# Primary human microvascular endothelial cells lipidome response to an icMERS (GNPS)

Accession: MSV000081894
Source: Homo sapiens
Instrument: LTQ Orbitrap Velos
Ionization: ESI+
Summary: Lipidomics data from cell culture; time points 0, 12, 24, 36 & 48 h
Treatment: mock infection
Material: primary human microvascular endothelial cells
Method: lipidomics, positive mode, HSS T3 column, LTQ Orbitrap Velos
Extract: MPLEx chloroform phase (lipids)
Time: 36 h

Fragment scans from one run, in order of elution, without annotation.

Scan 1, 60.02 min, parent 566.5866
strong (>30%): 267.290 548.660 549.613
medium (5-30%): 310.362
weak (<5%): 268.276

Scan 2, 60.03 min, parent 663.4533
strong (>30%): 495.267 551.330
medium (5-30%): 439.204 607.393

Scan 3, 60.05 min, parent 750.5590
strong (>30%): 184.066 364.275 390.295
medium (5-30%): 185.102 361.387 387.426 565.571 609.664 663.464 732.850

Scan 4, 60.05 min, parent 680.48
strong (>30%): 311.270 662.594 663.547
medium (5-30%): 323.381 537.430 624.353 644.645 645.692

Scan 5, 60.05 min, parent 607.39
strong (>30%): 495.267 551.330
medium (5-30%): 439.204 607.393

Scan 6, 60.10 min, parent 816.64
strong (>30%): 184.055 631.641
medium (5-30%): 185.060 186.008
weak (<5%): 773.564 798.766

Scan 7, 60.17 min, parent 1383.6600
strong (>30%): 773.064 798.619 799.657 814.735 815.686 816.793 1017.869 1109.696 1179.906 1365.082

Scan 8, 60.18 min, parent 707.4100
strong (>30%): 322.054 351.376 690.309
medium (5-30%): 184.070 333.384 651.458 688.871
weak (<5%): 688.128

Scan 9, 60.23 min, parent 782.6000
strong (>30%): 390.382 391.325 392.313 641.617
medium (5-30%): 393.310 763.680 764.671
weak (<5%): 364.334 365.296 723.574

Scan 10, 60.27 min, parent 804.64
strong (>30%): 184.024
medium (5-30%): 185.066 387.298 418.292 760.609 761.605 786.683
weak (<5%): 186.149 392.332 444.423

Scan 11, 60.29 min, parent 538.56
strong (>30%): 239.238 267.269 538.555
medium (5-30%): 323.332
weak (<5%): 183.175 272.295 300.327

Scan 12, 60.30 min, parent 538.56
strong (>30%): 239.253 267.279
medium (5-30%): 272.279 282.271 300.328 323.340 520.525
weak (<5%): 521.390

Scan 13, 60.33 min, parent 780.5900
strong (>30%): 390.343 391.378 392.347
medium (5-30%): 364.329 639.607 762.706
weak (<5%): 417.403

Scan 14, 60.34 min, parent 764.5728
strong (>30%): 102.128 184.074
medium (5-30%): 185.077 186.078 292.300
weak (<5%): 293.303 294.316 295.320

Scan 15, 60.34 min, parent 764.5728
strong (>30%): 184.058 579.629
medium (5-30%): 185.091 186.108 623.651 721.703 746.870
weak (<5%): 378.364 404.409 639.794

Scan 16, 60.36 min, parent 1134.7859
strong (>30%): 630.648 1116.812
medium (5-30%): 309.240 566.739 648.643 792.808 954.801 972.633
weak (<5%): 612.762 810.679

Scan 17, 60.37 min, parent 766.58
strong (>30%): 406.332
medium (5-30%): 361.284 378.298 392.272 625.585 748.604
weak (<5%): 184.120 389.306

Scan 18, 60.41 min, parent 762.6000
strong (>30%): 184.103
medium (5-30%): 185.058 294.329 577.599 621.684
weak (<5%): 620.713 638.681

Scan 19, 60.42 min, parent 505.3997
strong (>30%): 487.525
medium (5-30%): 123.097 323.356 379.344 447.497 449.463 488.553
weak (<5%): 125.113 281.311 295.300

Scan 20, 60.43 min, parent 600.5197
strong (>30%): 383.338 439.409
medium (5-30%): 411.363
weak (<5%): 582.584

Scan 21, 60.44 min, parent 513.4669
strong (>30%): 201.128 513.467
medium (5-30%): 173.096 219.138
weak (<5%): 187.112 243.175

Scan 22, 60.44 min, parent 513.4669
strong (>30%): 201.134
medium (5-30%): 145.134 173.047 219.088 243.131 495.467 496.499
weak (<5%): 202.171 457.302

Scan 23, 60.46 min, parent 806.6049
strong (>30%): 390.318 417.367 418.309 665.636
medium (5-30%): 184.044 416.327 444.351 788.618
weak (<5%): 391.288 762.628

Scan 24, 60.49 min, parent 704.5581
strong (>30%): 392.285
medium (5-30%): 313.270 686.605
weak (<5%): 364.251

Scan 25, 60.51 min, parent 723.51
strong (>30%): 373.064 664.468 705.797 706.422
medium (5-30%): 184.020 339.983 371.005 372.021 667.484 704.785

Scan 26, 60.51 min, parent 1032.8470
strong (>30%): 281.248 309.279
medium (5-30%): 133.086 370.405
weak (<5%): 95.085 337.311 872.414

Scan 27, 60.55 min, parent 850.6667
strong (>30%): 184.041
medium (5-30%): 667.605 709.665 791.618
weak (<5%): 255.303 480.569

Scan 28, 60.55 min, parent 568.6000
strong (>30%): 568.601
medium (5-30%): 300.327
weak (<5%): 267.269 268.272 284.295 296.332 312.327 549.581 550.531 550.604

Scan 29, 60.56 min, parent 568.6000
strong (>30%): 300.364 550.633
medium (5-30%): 267.291 268.296 301.347 312.360 505.509 532.647 549.650 551.579

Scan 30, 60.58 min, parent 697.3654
strong (>30%): 323.325 680.257
medium (5-30%): 305.293 339.987

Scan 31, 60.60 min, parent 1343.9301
strong (>30%): 748.647 775.734
medium (5-30%): 546.245 596.766 636.868 658.077 750.695 776.929 953.760 1325.963

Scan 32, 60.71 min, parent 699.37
strong (>30%): 323.354 325.370 681.713 682.389
medium (5-30%): 324.335 426.320 475.287 524.482 568.633 680.789

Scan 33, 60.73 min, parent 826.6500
strong (>30%): 184.091
medium (5-30%): 185.042 685.725 783.567 808.732
weak (<5%): 186.055 767.574

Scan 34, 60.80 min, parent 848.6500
strong (>30%): 184.044 707.622
medium (5-30%): 663.663 788.608 789.621
weak (<5%): 526.320

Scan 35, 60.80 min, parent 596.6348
strong (>30%): 596.634
medium (5-30%): 268.300 296.331 340.358 368.389 578.624
weak (<5%): 300.326 312.327 324.363 560.614

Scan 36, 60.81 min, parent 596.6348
strong (>30%): 578.674
medium (5-30%): 296.303 340.357 560.664 561.582 577.782 579.656
weak (<5%): 538.579

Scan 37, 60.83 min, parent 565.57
strong (>30%): 281.330 309.358 327.344
medium (5-30%): 282.296 299.310 310.313 509.335 547.586 548.586
weak (<5%): 546.630

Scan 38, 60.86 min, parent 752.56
strong (>30%): 120.966 164.009 184.074 185.077 186.078 361.274 709.516
medium (5-30%): 389.305 589.555 611.538

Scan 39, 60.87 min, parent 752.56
strong (>30%): 392.280 709.519
medium (5-30%): 184.057 185.117 186.032 361.279 364.266 389.273 611.556 734.571

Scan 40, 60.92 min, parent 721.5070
strong (>30%): 184.045
medium (5-30%): 185.060 451.111 579.873 580.561 663.324 664.508 676.972 703.798 704.910

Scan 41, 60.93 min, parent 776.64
strong (>30%): 184.092 652.674
medium (5-30%): 185.066 186.049 733.611

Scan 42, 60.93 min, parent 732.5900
strong (>30%): 184.074 340.293 368.325 369.328
medium (5-30%): 314.278 339.290 341.296 365.266 367.321 591.573

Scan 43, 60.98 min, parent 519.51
strong (>30%): 501.493
medium (5-30%): 337.296 351.318 365.322 379.342 393.392 407.377 421.385 435.419 483.498

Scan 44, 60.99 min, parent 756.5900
strong (>30%): 390.280
medium (5-30%): 339.315 364.308 367.341 392.286 393.291 418.287 615.587 738.613
weak (<5%): 446.317

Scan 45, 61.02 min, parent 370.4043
strong (>30%): 85.051 114.136 123.156 149.113 208.233 244.307 256.303 306.313 307.257 323.388

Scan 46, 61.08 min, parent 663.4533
strong (>30%): 551.329 607.392 663.454
medium (5-30%): 495.266

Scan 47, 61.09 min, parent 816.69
strong (>30%): 184.074
medium (5-30%): 185.077 186.078
weak (<5%): 125.000

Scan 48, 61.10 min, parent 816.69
strong (>30%): 184.036
medium (5-30%): 185.043 186.055 798.745
weak (<5%): 631.682

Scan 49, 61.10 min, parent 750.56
strong (>30%): 184.103 626.702
medium (5-30%): 185.077 186.142 364.417 390.338 663.440
weak (<5%): 387.414

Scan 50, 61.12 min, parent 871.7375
strong (>30%): 686.671 812.650 813.712
medium (5-30%): 633.363 685.703 688.641 811.771 853.847
weak (<5%): 689.659 854.937

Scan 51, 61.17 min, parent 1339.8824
strong (>30%): 632.957 774.807 956.816 1119.044 1137.158 1178.078 1321.972
medium (5-30%): 788.819 971.703 1015.655

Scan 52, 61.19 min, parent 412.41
strong (>30%): 384.409

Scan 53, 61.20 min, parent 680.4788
strong (>30%): 311.357 624.390 662.646 663.643
medium (5-30%): 568.173 619.714 622.526 623.535 645.734 661.615

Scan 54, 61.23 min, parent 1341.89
strong (>30%): 748.761 774.830 874.926 1324.049
medium (5-30%): 594.727 750.208 775.804 776.652 958.943 976.964

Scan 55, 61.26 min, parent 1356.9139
strong (>30%): 790.585 791.810 813.765
medium (5-30%): 638.684 748.551 760.707 773.758 775.685 817.839 1338.979

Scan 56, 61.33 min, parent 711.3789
strong (>30%): 337.295 694.188
medium (5-30%): 319.353 339.995 587.621 655.443 692.756
weak (<5%): 342.413 586.729

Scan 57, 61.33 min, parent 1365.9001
strong (>30%): 117.868 184.074 273.938 648.840 998.750 999.751 1161.798
medium (5-30%): 293.210 657.161 997.761

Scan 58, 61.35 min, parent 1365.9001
strong (>30%): 800.699 997.974 998.956 999.925 1000.887 1161.960 1163.075
medium (5-30%): 813.847 1145.110 1348.130

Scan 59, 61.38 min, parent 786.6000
strong (>30%): 184.069 309.295 645.609
medium (5-30%): 310.285
weak (<5%): 311.289 768.722

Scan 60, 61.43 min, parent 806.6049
strong (>30%): 361.274 446.340
medium (5-30%): 91.054 95.085 119.086 133.101 203.180 348.363 389.306 415.321

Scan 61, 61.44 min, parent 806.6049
strong (>30%): 446.378
medium (5-30%): 361.345 392.332 415.378 665.673 788.717
weak (<5%): 418.383 420.382

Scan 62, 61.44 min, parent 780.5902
strong (>30%): 420.361
medium (5-30%): 361.319 389.334 392.313 639.652 762.662

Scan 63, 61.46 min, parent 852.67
strong (>30%): 184.036 793.687
medium (5-30%): 185.065 186.073 792.709

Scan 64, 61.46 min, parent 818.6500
strong (>30%): 184.056 633.660
medium (5-30%): 185.035 186.085 432.428 759.657 800.606
weak (<5%): 460.526 632.711

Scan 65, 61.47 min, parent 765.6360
strong (>30%): 116.107 368.353 765.636
medium (5-30%): 123.117 142.123 198.186 690.568
weak (<5%): 184.074 394.368 450.431

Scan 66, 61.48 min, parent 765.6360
strong (>30%): 368.412 481.399 568.514 580.634 690.681
medium (5-30%): 198.171 311.311 316.249 394.400 450.493

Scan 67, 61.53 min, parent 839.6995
strong (>30%): 184.085 780.693 821.839
medium (5-30%): 654.680 656.686 779.669
weak (<5%): 655.707

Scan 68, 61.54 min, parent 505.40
strong (>30%): 487.520
medium (5-30%): 109.091 111.137 123.110 137.151 151.102 193.124 447.520 449.424 488.509

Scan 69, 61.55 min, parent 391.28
strong (>30%): 149.017 279.139
medium (5-30%): 71.063 113.097 167.095 261.020 373.380
weak (<5%): 292.363

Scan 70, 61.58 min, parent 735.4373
strong (>30%): 184.060 361.405 379.352 718.373
medium (5-30%): 322.016
weak (<5%): 594.716 716.246 717.056

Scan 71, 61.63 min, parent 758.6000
strong (>30%): 617.618
medium (5-30%): 184.052 364.267 365.281 366.255 391.310 392.297 393.307 394.340 740.659

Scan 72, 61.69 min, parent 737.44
strong (>30%): 361.352 379.416 380.382 381.400 719.768 720.480
medium (5-30%): 321.990 324.101 362.421 718.907

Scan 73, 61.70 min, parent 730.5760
strong (>30%): 364.276 392.296
medium (5-30%): 339.302 367.333 418.345 420.328 712.624

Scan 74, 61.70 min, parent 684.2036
strong (>30%): 149.045 221.085 225.043 341.019 355.071 359.029 429.089
medium (5-30%): 239.095 281.052 285.010

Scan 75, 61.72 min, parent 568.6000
strong (>30%): 300.335
medium (5-30%): 267.304 268.273 301.298 549.614 550.635

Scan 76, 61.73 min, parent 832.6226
strong (>30%): 91.054 93.070 95.085 119.086 184.074 348.363 387.290
medium (5-30%): 105.070 131.086 446.340

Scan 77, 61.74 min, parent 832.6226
strong (>30%): 446.334
medium (5-30%): 387.305 418.332 444.377 472.376 691.632 814.688
weak (<5%): 446.987 647.749

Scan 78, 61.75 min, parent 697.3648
strong (>30%): 323.318 340.155 641.430 678.774 679.742 680.433
medium (5-30%): 311.338 312.364 566.783 639.654

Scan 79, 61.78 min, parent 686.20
strong (>30%): 149.045 221.085 225.043 341.018 343.016 355.070 357.068 359.029 361.027 431.087

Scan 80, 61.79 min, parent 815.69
strong (>30%): 184.016 797.733
medium (5-30%): 185.020 186.045 630.554

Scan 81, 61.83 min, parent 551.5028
strong (>30%): 239.224 495.284
medium (5-30%): 123.141 137.171 151.159 211.236 221.253 267.327 533.622 534.581

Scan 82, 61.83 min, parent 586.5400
strong (>30%): 569.439
medium (5-30%): 149.060 357.357 358.360 387.235 401.252 469.518
weak (<5%): 109.101 264.268 586.531

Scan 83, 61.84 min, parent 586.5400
strong (>30%): 569.560
medium (5-30%): 313.311 551.624 568.777

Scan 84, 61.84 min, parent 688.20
strong (>30%): 149.045 283.264 311.296 342.019 343.016 344.017 345.014 357.068 361.027 362.027

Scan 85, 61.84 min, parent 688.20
strong (>30%): 255.278 283.318 311.353 431.149 432.130 433.164 671.706
medium (5-30%): 357.120 430.120 670.913

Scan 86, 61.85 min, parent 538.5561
strong (>30%): 239.237 267.268 520.543
medium (5-30%): 109.101 123.118 183.174 254.249 254.285 272.293 464.522

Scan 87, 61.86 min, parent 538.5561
strong (>30%): 503.600 520.626 521.561
medium (5-30%): 123.089 167.119 239.257 254.301 267.317 485.569
weak (<5%): 464.540

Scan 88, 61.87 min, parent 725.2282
strong (>30%): 364.293 365.286 577.582 669.603 707.676
medium (5-30%): 361.316 451.373 578.681 706.671 708.464

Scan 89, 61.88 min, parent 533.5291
strong (>30%): 95.085 109.101 113.060 123.117 137.096 137.133 151.148 155.107 165.164 533.523

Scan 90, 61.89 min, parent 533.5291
strong (>30%): 515.545
medium (5-30%): 281.279 295.250 309.269 323.317 337.321 351.346 365.361 393.408 407.372

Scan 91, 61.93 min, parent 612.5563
strong (>30%): 264.269 283.264 352.394 384.384 412.416 440.447 454.463 468.478 482.493 594.620

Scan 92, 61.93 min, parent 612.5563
strong (>30%): 313.269 339.310 577.556 594.668 595.535
medium (5-30%): 264.277 412.405 440.454 482.531 593.625

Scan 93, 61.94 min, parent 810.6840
strong (>30%): 792.688
medium (5-30%): 184.049 630.617 648.651 668.673 669.642 750.640 751.590

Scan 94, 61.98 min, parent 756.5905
strong (>30%): 364.303 365.315 392.305
medium (5-30%): 390.336 393.297 420.361 444.353 446.368 615.585 738.631

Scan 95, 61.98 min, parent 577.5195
strong (>30%): 95.085 109.101 577.519
medium (5-30%): 97.101 111.117 121.101 123.117 135.117 239.238 265.253

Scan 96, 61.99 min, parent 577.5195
strong (>30%): 239.276 265.283 559.648
medium (5-30%): 151.174 247.266 321.301 503.600 521.558 541.671 558.704

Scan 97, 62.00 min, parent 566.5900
strong (>30%): 267.290 548.630
medium (5-30%): 282.315 300.315 310.359 537.640 549.597
weak (<5%): 265.290 296.349 547.937

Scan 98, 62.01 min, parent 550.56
strong (>30%): 239.254 533.589
medium (5-30%): 123.116 151.100 211.178 221.228 267.265 494.600 495.334 532.752

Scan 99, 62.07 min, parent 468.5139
strong (>30%): 212.260 296.360 314.354
medium (5-30%): 156.203 352.433

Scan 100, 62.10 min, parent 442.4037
strong (>30%): 338.401 356.425
medium (5-30%): 424.412
weak (<5%): 283.343 382.427 425.416

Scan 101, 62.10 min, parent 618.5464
strong (>30%): 95.085 97.101 109.101 111.117 121.102 123.117 264.269 313.274 338.379 600.620

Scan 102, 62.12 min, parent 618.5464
strong (>30%): 600.629
medium (5-30%): 310.349 338.387 361.305 560.667 572.672 582.576 599.624 601.597
weak (<5%): 563.360

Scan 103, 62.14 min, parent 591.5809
strong (>30%): 535.522 573.617
medium (5-30%): 282.346 307.306 309.292 531.521 545.633 555.633 574.715
weak (<5%): 335.392

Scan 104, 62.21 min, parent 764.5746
strong (>30%): 467.378 491.402 575.623
medium (5-30%): 184.027 294.311 465.371 493.404 579.558 729.685 747.705

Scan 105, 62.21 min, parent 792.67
strong (>30%): 264.269
medium (5-30%): 184.074 252.269 282.280
weak (<5%): 614.624

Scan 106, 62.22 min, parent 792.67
strong (>30%): 264.301 612.641
medium (5-30%): 607.621 614.624 630.641
weak (<5%): 184.060 600.689

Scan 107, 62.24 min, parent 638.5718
strong (>30%): 310.311 311.315 353.353 354.360 371.364 372.367 620.624
medium (5-30%): 283.264 355.340 424.416

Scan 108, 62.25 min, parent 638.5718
strong (>30%): 339.272 603.544 620.643 621.559
medium (5-30%): 311.288 353.370 354.389
weak (<5%): 283.276 424.452 619.680

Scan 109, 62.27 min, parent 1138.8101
strong (>30%): 1120.945
medium (5-30%): 632.779 633.716 634.825 652.817 958.849 976.865
weak (<5%): 651.815 796.964 958.025

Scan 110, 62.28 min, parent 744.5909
strong (>30%): 364.255 378.280 381.326 392.295 432.321 726.657
medium (5-30%): 353.299 367.345 406.312 603.542

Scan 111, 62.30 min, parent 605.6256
strong (>30%): 265.263 587.634
medium (5-30%): 137.108 151.120 193.153 266.243 267.268 569.661 586.674 588.719

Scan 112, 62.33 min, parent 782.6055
strong (>30%): 364.324 391.466 392.348
medium (5-30%): 390.409 419.388 470.379 641.697 764.718
weak (<5%): 393.325

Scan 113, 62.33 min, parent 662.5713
strong (>30%): 341.315 645.619
medium (5-30%): 269.225 287.233 361.280 627.602 644.888

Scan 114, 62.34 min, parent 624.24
strong (>30%): 149.045 221.085 225.043 239.095 295.104
medium (5-30%): 207.033 281.051 299.062 355.071 369.123

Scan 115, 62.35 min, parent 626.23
strong (>30%): 149.045 221.085 222.085 223.081 225.043 227.040 239.095
medium (5-30%): 226.043 281.052 299.062

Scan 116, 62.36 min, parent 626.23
strong (>30%): 221.086 295.066 371.099 609.104
medium (5-30%): 223.073 296.104 297.083 369.111 370.134 445.092

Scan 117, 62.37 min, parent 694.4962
strong (>30%): 356.297 634.636 676.782 677.640
medium (5-30%): 309.308 617.755 620.759 636.704 659.636 675.797

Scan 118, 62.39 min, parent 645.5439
strong (>30%): 203.180 269.227 287.238 341.306
medium (5-30%): 95.085 133.101 175.149 189.164 259.243 361.274
